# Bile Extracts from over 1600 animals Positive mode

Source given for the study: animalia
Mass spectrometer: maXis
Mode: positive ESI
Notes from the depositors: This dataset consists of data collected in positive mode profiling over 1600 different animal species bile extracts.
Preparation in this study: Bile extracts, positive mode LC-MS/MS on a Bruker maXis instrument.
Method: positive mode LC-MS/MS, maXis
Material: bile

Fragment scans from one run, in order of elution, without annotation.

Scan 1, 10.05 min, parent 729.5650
m/z: 226.942; 685.437; 686.274; 686.440; 687.440; 688.437; 726.475; 726.562; 727.448; 727.507; 727.566; 727.624; 729.560
height: 3; 100; 3; 77; 23; 3; 3; 2; 3; 2; 3; 5; 52

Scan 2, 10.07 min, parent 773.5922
m/z: 96.088; 135.008; 158.966; 184.063; 186.045; 200.956; 226.952; 227.913; 227.944; 243.919; 244.976; 276.951; 294.940; 362.930; 363.937; 430.810; 430.856; 430.898; 495.435; 553.420; 568.466; 569.439; 637.549; 709.632; 770.649; 771.603; 773.594
height: 1; 1; 4; 1; 1; 1; 27; 1; 1; 1; 1; 1; 1; 2; 2; 1; 1; 3; 1; 1; 1; 1; 1; 1; 1; 3; 100

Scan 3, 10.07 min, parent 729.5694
m/z: 107.967; 135.003; 158.967; 184.075; 226.955; 252.876; 310.281; 320.860; 615.477; 685.198; 685.434; 686.128; 686.181; 686.304; 686.443; 687.261; 687.381; 687.444; 688.424; 703.430; 703.472; 711.583; 726.579; 726.665; 727.362; 727.436; 727.604; 729.567
height: 1; 1; 2; 3; 3; 2; 1; 1; 1; 2; 57; 1; 1; 4; 45; 1; 4; 11; 3; 1; 1; 1; 2; 2; 1; 2; 5; 100

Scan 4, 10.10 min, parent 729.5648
m/z: 165.124; 216.922; 226.951; 252.974; 305.134; 311.294; 320.864; 320.968; 352.893; 379.283; 388.983; 512.317; 559.516; 603.441; 685.258; 685.345; 685.438; 686.279; 686.436; 687.439; 688.445; 726.438; 726.631; 727.438; 727.491; 727.570; 727.615; 729.563
height: 1; 1; 3; 1; 1; 1; 1; 1; 1; 1; 1; 1; 1; 1; 1; 3; 21; 1; 16; 4; 1; 1; 1; 1; 1; 1; 2; 100

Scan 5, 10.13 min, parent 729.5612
m/z: 158.963; 160.016; 184.068; 200.955; 216.921; 226.913; 226.944; 295.932; 366.279; 570.167; 591.497; 595.495; 603.386; 643.465; 685.196; 685.245; 685.297; 685.429; 686.276; 686.432; 687.314; 687.437; 726.456; 726.612; 727.443; 727.522; 727.606; 729.559
height: 1; 1; 1; 1; 1; 1; 1; 1; 1; 1; 1; 1; 1; 1; 1; 1; 1; 24; 1; 19; 1; 4; 2; 2; 2; 2; 3; 100

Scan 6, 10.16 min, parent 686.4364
m/z: 134.997; 158.968; 200.906; 200.951; 216.924; 226.932; 226.958; 244.969; 353.898; 483.393; 553.443; 617.564; 619.462; 683.317; 683.534; 683.583; 684.438; 684.508; 684.561; 684.599; 686.436
height: 2; 6; 2; 2; 4; 3; 3; 3; 2; 2; 2; 2; 4; 2; 3; 3; 3; 2; 5; 7; 100

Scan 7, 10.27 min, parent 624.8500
m/z: 148.947; 148.989; 158.963; 177.017; 200.950; 216.925; 217.049; 218.916; 226.950; 227.928; 243.932; 270.940; 309.942; 311.292; 340.355; 395.954; 413.981; 455.974; 475.995; 477.994; 540.006; 541.013; 558.013; 621.455; 621.926; 622.032; 622.970; 623.034
height: 4; 4; 13; 4; 17; 15; 4; 9; 20; 6; 5; 5; 4; 5; 4; 5; 8; 7; 11; 8; 30; 5; 5; 4; 9; 100; 9; 25

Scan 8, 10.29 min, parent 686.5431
m/z: 135.005; 158.958; 216.922; 218.920; 226.953; 239.092; 244.853; 280.999; 302.979; 323.263; 344.220; 355.089; 364.935; 368.973; 483.423; 559.362; 639.575; 653.560; 683.525; 683.587; 684.582; 684.645; 686.543
height: 8; 6; 7; 6; 13; 7; 4; 4; 5; 4; 4; 4; 4; 4; 4; 6; 7; 4; 10; 15; 8; 7; 100

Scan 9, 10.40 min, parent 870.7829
m/z: 158.926; 158.964; 191.058; 200.951; 216.918; 226.951; 227.955; 255.966; 270.984; 294.941; 336.929; 362.880; 362.922; 430.912; 530.954; 583.208; 867.712; 868.701
height: 11; 18; 5; 10; 7; 100; 11; 5; 10; 10; 5; 5; 24; 12; 5; 5; 8; 8

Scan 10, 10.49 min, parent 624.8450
m/z: 135.005; 158.964; 200.958; 216.921; 218.917; 226.950; 227.952; 245.922; 268.981; 284.910; 289.940; 331.959; 353.954; 393.969; 414.968; 415.975; 455.986; 475.969; 477.949; 477.990; 539.864; 540.002; 558.014; 601.999; 622.025; 622.551; 622.983; 623.023
height: 9; 25; 9; 30; 14; 40; 6; 6; 5; 6; 11; 6; 5; 10; 7; 6; 10; 8; 5; 5; 5; 23; 9; 6; 100; 7; 13; 17

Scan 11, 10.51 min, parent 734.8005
m/z: 135.009; 158.923; 158.962; 200.958; 216.923; 226.952; 270.963; 274.061; 294.886; 294.929; 323.221; 362.913; 492.942; 528.426; 691.484; 691.547; 731.555; 732.529
height: 11; 8; 25; 15; 9; 100; 8; 5; 7; 9; 6; 8; 5; 5; 6; 7; 6; 7

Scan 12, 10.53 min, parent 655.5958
m/z: 107.970; 116.999; 120.990; 132.973; 158.968; 195.077; 200.956; 226.927; 226.952; 232.060; 244.986; 272.977; 313.048; 365.101; 453.240; 519.259; 652.521; 652.569; 653.532; 653.568; 655.602
height: 11; 8; 6; 6; 8; 6; 10; 8; 25; 6; 8; 6; 6; 6; 5; 5; 6; 7; 16; 31; 100

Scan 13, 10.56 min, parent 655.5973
m/z: 135.004; 158.962; 162.046; 176.045; 216.924; 226.896; 226.950; 227.957; 245.974; 270.954; 341.172; 623.509; 651.527; 652.541; 653.584; 655.594
height: 3; 5; 4; 3; 5; 3; 10; 3; 3; 3; 4; 3; 4; 7; 7; 100

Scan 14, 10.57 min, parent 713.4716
m/z: 134.019; 170.946; 176.068; 200.958; 217.001; 226.949; 272.964; 302.949; 323.963; 459.106; 581.500; 710.580; 711.480; 711.556; 711.636
height: 54; 33; 28; 100; 30; 82; 27; 32; 27; 30; 30; 63; 59; 75; 43

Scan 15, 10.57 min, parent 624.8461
m/z: 125.130; 158.966; 176.059; 200.952; 216.923; 217.034; 218.922; 226.952; 286.915; 289.930; 309.956; 329.954; 331.922; 351.958; 352.940; 354.900; 393.980; 413.939; 415.939; 433.975; 475.979; 478.001; 539.919; 540.010; 558.000; 621.723; 622.034; 623.025
height: 3; 13; 3; 8; 16; 3; 8; 27; 3; 5; 6; 3; 4; 3; 7; 5; 4; 4; 5; 4; 5; 5; 4; 17; 7; 3; 100; 18

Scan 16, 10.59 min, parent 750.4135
m/z: 135.003; 140.978; 158.965; 200.942; 216.867; 216.927; 226.882; 226.911; 226.954; 270.972; 283.033; 286.048; 294.914; 327.850; 340.080; 420.880; 612.490; 693.345; 694.370; 709.384; 710.384; 711.383; 712.246; 712.379; 713.472; 750.411
height: 9; 4; 8; 3; 4; 13; 5; 5; 28; 11; 4; 4; 4; 3; 3; 3; 4; 5; 4; 100; 32; 51; 4; 12; 11; 7

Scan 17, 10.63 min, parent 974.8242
m/z: 158.968; 226.953; 243.940; 270.978; 294.939; 298.026; 301.212; 342.872; 362.866; 362.926; 364.918; 430.915; 432.063; 448.971; 484.970; 498.895; 501.983; 566.850; 566.885; 634.866; 635.909; 652.593; 702.775; 831.691; 907.715; 970.759
height: 13; 100; 6; 4; 10; 9; 6; 4; 11; 37; 6; 46; 5; 4; 6; 18; 6; 6; 8; 4; 5; 4; 4; 5; 5; 4

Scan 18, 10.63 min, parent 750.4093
m/z: 118.977; 135.007; 158.936; 158.962; 200.956; 215.129; 216.931; 218.921; 226.951; 244.984; 270.983; 294.922; 308.011; 311.006; 479.226; 709.384; 710.230; 710.277; 710.393; 711.389; 712.322; 712.381; 713.399; 713.489; 750.413
height: 6; 9; 6; 15; 11; 5; 8; 9; 18; 6; 8; 8; 6; 6; 6; 100; 7; 7; 49; 35; 5; 16; 11; 20; 6

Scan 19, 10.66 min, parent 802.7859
m/z: 135.002; 158.966; 163.133; 200.952; 218.923; 226.950; 227.965; 243.939; 244.947; 268.945; 270.973; 278.946; 294.944; 325.202; 326.896; 328.941; 336.924; 362.907; 392.873; 393.877; 430.900; 498.898; 666.498; 736.505; 799.685
height: 7; 20; 4; 8; 5; 100; 5; 6; 8; 5; 10; 5; 9; 6; 7; 6; 6; 8; 5; 4; 5; 4; 5; 5; 4

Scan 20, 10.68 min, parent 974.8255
m/z: 158.961; 216.925; 226.892; 226.951; 227.951; 270.981; 294.864; 294.936; 312.266; 362.850; 362.923; 430.913; 444.215; 498.832; 498.908; 566.862; 566.894; 572.944; 634.834; 634.876; 736.819; 838.681; 884.769; 908.689
height: 12; 7; 5; 100; 9; 9; 5; 9; 4; 6; 45; 40; 5; 6; 15; 5; 7; 4; 5; 8; 4; 5; 4; 4

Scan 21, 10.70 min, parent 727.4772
m/z: 119.999; 158.939; 163.013; 216.928; 226.953; 270.982; 326.903; 335.251; 599.540; 659.623; 685.348; 685.443; 686.315; 686.390; 686.435; 687.447; 688.472; 723.642; 725.350; 725.467; 725.579; 725.646; 727.485
height: 3; 4; 3; 9; 23; 3; 5; 3; 3; 6; 5; 36; 4; 8; 17; 4; 4; 4; 4; 17; 6; 17; 100

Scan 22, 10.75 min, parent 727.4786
m/z: 158.965; 159.967; 162.054; 200.939; 216.897; 216.929; 218.899; 218.931; 226.955; 290.901; 320.868; 591.497; 685.276; 685.432; 686.430; 687.390; 687.441; 711.639; 724.618; 725.466; 725.646; 727.481
height: 6; 1; 1; 2; 2; 5; 1; 2; 5; 1; 2; 1; 2; 14; 6; 1; 3; 1; 1; 7; 2; 100

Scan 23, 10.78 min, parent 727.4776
m/z: 158.962; 216.912; 226.954; 227.958; 270.976; 337.001; 361.147; 525.414; 685.433; 686.441; 687.419; 725.411; 725.469; 725.556; 725.620; 727.482
height: 1; 1; 5; 1; 1; 1; 1; 1; 9; 4; 3; 2; 5; 1; 2; 100

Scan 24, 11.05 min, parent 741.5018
m/z: 200.951; 216.924; 226.956; 265.962; 266.994; 300.059; 310.077; 337.953; 362.925; 609.526; 641.635; 738.631; 739.385; 739.459; 739.597; 739.657; 741.499
height: 25; 4; 14; 5; 3; 4; 3; 3; 3; 4; 4; 4; 4; 6; 4; 8; 100

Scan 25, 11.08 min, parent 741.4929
m/z: 128.950; 129.987; 158.963; 165.078; 167.054; 200.950; 218.095; 226.950; 244.848; 266.992; 278.209; 336.910; 344.979; 373.280; 737.615; 737.696; 738.625; 739.448; 739.490; 739.552; 739.629; 741.497
height: 3; 3; 11; 3; 4; 19; 3; 15; 3; 3; 3; 4; 3; 3; 4; 3; 4; 4; 6; 5; 9; 100

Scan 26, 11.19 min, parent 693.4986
m/z: 132.979; 135.006; 200.950; 212.227; 216.915; 226.958; 352.895; 525.238; 525.309; 526.292; 527.170; 554.493; 693.493
height: 6; 10; 7; 5; 16; 27; 6; 8; 74; 16; 6; 5; 100

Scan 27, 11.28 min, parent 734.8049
m/z: 134.998; 158.961; 226.953; 256.900; 270.967; 294.941; 329.130; 342.913; 362.937; 392.862; 430.914; 572.535
height: 9; 17; 100; 6; 8; 12; 5; 6; 7; 9; 5; 5

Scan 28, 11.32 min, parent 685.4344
m/z: 158.967; 176.062; 226.955; 477.181; 553.527; 682.606; 683.543; 683.638; 685.435
height: 16; 7; 19; 5; 6; 7; 7; 19; 100

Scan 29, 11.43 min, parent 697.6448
m/z: 135.003; 174.948; 200.951; 203.062; 224.978; 226.910; 226.956; 261.129; 490.940; 493.301; 694.515; 694.559; 694.609; 695.413; 695.520; 695.598; 697.642
height: 8; 5; 5; 5; 5; 6; 23; 6; 5; 5; 6; 5; 7; 6; 7; 10; 100

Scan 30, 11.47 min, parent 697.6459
m/z: 105.036; 135.010; 158.969; 226.950; 270.951; 270.982; 357.127; 358.204; 427.231; 695.510; 695.603; 695.644; 697.647
height: 4; 4; 10; 15; 6; 8; 4; 4; 4; 6; 9; 8; 100
